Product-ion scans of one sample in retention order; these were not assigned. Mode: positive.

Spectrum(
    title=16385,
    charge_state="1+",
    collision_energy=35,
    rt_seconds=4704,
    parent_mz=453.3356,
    mz_values=np.array([189.078,207.174,218.934,245.215,259.125,299.272,325.062,332.296,349.320,357.218,365.406,375.052,378.949,389.276,409.757,417.322,423.150,435.393]),
    intensity_values=np.array([14,4,7,17,19,9,19,4,7,5,7,10,5,24,5,9,15,100])
)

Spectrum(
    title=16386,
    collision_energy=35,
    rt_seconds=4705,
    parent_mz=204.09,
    mz_values=np.array([95.932,113.870,126.049,137.949,143.972,150.055,156.011,162.153,167.896,185.973]),
    intensity_values=np.array([10,59,7,23,13,7,15,3,100,37])
)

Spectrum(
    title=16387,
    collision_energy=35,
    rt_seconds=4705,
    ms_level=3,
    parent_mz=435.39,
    mz_values=np.array([156.996,239.205,251.178,252.048,282.980,388.965,417.310]),
    intensity_values=np.array([24,97,88,100,61,34,77])
)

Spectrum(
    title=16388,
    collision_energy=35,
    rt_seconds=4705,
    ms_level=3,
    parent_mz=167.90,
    mz_values=np.array([68.978,107.969,109.825,122.010,126.006,127.026,137.907,150.019]),
    intensity_values=np.array([5,4,78,13,100,18,34,56])
)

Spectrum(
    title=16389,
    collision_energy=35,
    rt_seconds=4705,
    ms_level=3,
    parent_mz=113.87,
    mz_values=np.array([95.865]),
    intensity_values=np.array([100])
)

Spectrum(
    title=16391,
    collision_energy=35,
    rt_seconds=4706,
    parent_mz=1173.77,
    mz_values=np.array([521.307,610.092,1000.303,1153.746,1155.612]),
    intensity_values=np.array([5,7,35,37,100])
)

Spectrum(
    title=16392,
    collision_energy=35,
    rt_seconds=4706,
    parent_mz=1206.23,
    mz_values=np.array([489.100,496.292,537.989,867.676,942.928,945.362,973.732,980.797,1020.219,1033.210,1034.321,1053.251,1076.159,1158.472,1178.751,1180.968,1182.157,1187.798]),
    intensity_values=np.array([6,7,6,20,41,17,9,8,19,27,15,10,16,100,11,6,50,87])
)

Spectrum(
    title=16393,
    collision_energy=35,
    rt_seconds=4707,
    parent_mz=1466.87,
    mz_values=np.array([625.558,711.361,849.698,927.472,945.558,970.292,987.301,1217.077,1407.301,1424.880,1460.952]),
    intensity_values=np.array([61,26,100,42,78,98,19,37,40,26,25])
)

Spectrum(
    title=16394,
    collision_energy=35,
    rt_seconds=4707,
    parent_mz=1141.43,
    mz_values=np.array([553.515,675.270,704.458,828.161,906.193,946.200,968.202,1119.498,1123.006,1124.851,1127.433]),
    intensity_values=np.array([4,8,5,4,13,21,6,32,100,11,5])
)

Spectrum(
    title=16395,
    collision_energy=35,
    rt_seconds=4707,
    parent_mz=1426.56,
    mz_values=np.array([770.778,971.632,1077.434,1364.021,1390.620,1408.784,1415.205]),
    intensity_values=np.array([100,46,26,28,66,36,18])
)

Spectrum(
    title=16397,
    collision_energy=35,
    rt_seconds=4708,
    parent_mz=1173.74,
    mz_values=np.array([449.839,960.634,993.073,994.187,1022.285,1034.792,1058.911,1155.233,1155.871,1156.892]),
    intensity_values=np.array([25,63,16,26,46,42,6,100,47,20])
)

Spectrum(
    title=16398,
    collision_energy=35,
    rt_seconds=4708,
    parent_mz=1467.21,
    mz_values=np.array([945.853,1132.207,1280.107,1438.859]),
    intensity_values=np.array([94,83,100,33])
)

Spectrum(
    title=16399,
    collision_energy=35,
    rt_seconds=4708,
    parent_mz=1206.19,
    mz_values=np.array([449.805,456.133,616.528,660.641,722.450,818.800,853.562,895.691,974.390,1002.947,1072.644,1103.889,1154.981,1155.697,1159.693,1188.954]),
    intensity_values=np.array([18,13,39,84,14,100,37,29,13,21,35,33,100,16,17,16])
)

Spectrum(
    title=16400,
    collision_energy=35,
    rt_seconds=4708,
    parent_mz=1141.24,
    mz_values=np.array([379.322,469.136,645.871,671.667,1037.544]),
    intensity_values=np.array([37,77,100,60,89])
)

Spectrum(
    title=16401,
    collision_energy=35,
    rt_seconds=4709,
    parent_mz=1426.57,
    mz_values=np.array([925.973,967.184,1402.485]),
    intensity_values=np.array([56,100,99])
)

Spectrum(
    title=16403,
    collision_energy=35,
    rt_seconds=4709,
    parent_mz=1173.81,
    mz_values=np.array([468.043,513.370,826.740,942.646,950.428,960.107,975.589,987.232,1022.311,1028.645,1035.617,1065.001,1105.463,1125.967,1140.924,1146.362,1155.504]),
    intensity_values=np.array([4,5,7,4,5,10,3,6,5,19,5,5,7,39,8,13,100])
)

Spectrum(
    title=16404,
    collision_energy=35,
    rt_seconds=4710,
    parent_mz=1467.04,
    mz_values=np.array([943.014,987.181,1348.473,1449.043]),
    intensity_values=np.array([68,35,100,30])
)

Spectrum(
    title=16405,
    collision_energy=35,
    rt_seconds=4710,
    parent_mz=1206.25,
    mz_values=np.array([731.582,750.377,771.465,870.259,923.585,970.724,1016.870,1064.124,1070.848,1083.336,1158.428,1175.203,1178.660,1182.153,1183.929,1188.042,1188.898,1189.785]),
    intensity_values=np.array([6,5,13,7,3,13,3,8,14,16,9,6,10,35,15,100,6,35])
)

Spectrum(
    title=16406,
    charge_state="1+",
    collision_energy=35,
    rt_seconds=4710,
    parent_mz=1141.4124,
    mz_values=np.array([814.547,816.634,900.901,903.145,906.273,921.635,945.111,956.301,974.372,1035.807,1090.224,1093.926,1117.398,1118.848,1123.117]),
    intensity_values=np.array([13,12,6,8,6,9,28,7,12,24,12,36,10,9,100])
)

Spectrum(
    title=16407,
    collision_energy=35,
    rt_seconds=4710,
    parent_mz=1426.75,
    mz_values=np.array([1285.615,1382.871,1407.732]),
    intensity_values=np.array([33,75,100])
)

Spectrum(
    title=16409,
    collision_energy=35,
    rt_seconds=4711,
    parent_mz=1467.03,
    mz_values=np.array([447.056,514.211,1278.948,1413.592,1449.719]),
    intensity_values=np.array([42,27,15,14,100])
)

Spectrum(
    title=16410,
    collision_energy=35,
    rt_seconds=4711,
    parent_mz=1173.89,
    mz_values=np.array([460.483,618.091,750.476,907.474,986.989,989.013,999.440,1010.458,1022.255,1029.055,1029.696,1047.553,1126.356,1127.132,1152.066,1155.346,1157.105]),
    intensity_values=np.array([20,15,3,5,36,19,55,46,48,18,7,14,73,3,53,100,36])
)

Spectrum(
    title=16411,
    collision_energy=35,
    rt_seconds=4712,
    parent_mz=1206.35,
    mz_values=np.array([513.200,626.636,663.084,781.639,896.821,912.859,993.084,1014.748,1035.351,1069.331,1081.981,1112.569,1151.395,1158.459,1163.287,1178.401,1184.433,1188.042]),
    intensity_values=np.array([6,6,8,9,12,11,15,11,15,7,16,9,25,38,8,11,30,100])
)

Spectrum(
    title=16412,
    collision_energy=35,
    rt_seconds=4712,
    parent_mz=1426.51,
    mz_values=np.array([622.518,840.464,995.177,1072.152,1232.601]),
    intensity_values=np.array([24,34,100,12,54])
)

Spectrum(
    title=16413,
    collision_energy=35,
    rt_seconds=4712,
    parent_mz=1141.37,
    mz_values=np.array([698.191,1117.086,1120.067,1122.896,1123.809]),
    intensity_values=np.array([31,100,48,63,42])
)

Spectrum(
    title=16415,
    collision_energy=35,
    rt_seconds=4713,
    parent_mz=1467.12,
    mz_values=np.array([527.628,1064.857]),
    intensity_values=np.array([100,85])
)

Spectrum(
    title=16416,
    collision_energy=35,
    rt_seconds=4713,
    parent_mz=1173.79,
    mz_values=np.array([773.164,960.380,978.371,993.237,1004.199,1010.477,1028.298,1076.325,1125.783,1127.176,1130.187,1137.795,1149.936,1152.000,1152.861,1155.395,1157.070,1158.450]),
    intensity_values=np.array([7,12,17,23,11,8,22,25,17,9,6,6,22,18,17,100,7,5])
)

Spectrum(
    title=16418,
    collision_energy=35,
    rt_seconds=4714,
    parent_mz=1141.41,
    mz_values=np.array([749.563,883.122,972.114,973.885,1123.524]),
    intensity_values=np.array([33,48,22,100,19])
)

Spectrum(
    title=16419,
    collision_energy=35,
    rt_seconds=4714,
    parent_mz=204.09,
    mz_values=np.array([95.856,96.942,113.920,125.950,127.059,137.995,143.854,150.123,156.080,167.959,186.059]),
    intensity_values=np.array([19,8,82,9,4,32,13,8,16,100,29])
)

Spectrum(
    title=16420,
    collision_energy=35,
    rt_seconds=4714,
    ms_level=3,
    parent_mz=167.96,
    mz_values=np.array([80.055,96.934,98.711,110.056,122.063,125.956,127.081,138.001,140.142,150.052]),
    intensity_values=np.array([5,5,3,77,6,78,11,20,10,100])
)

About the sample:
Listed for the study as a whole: food metagenome, blank sample
Acquired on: LTQ-FT (Thermo Fisher Scientific)
Sample: food: Honey; organism: food metagenome
Project: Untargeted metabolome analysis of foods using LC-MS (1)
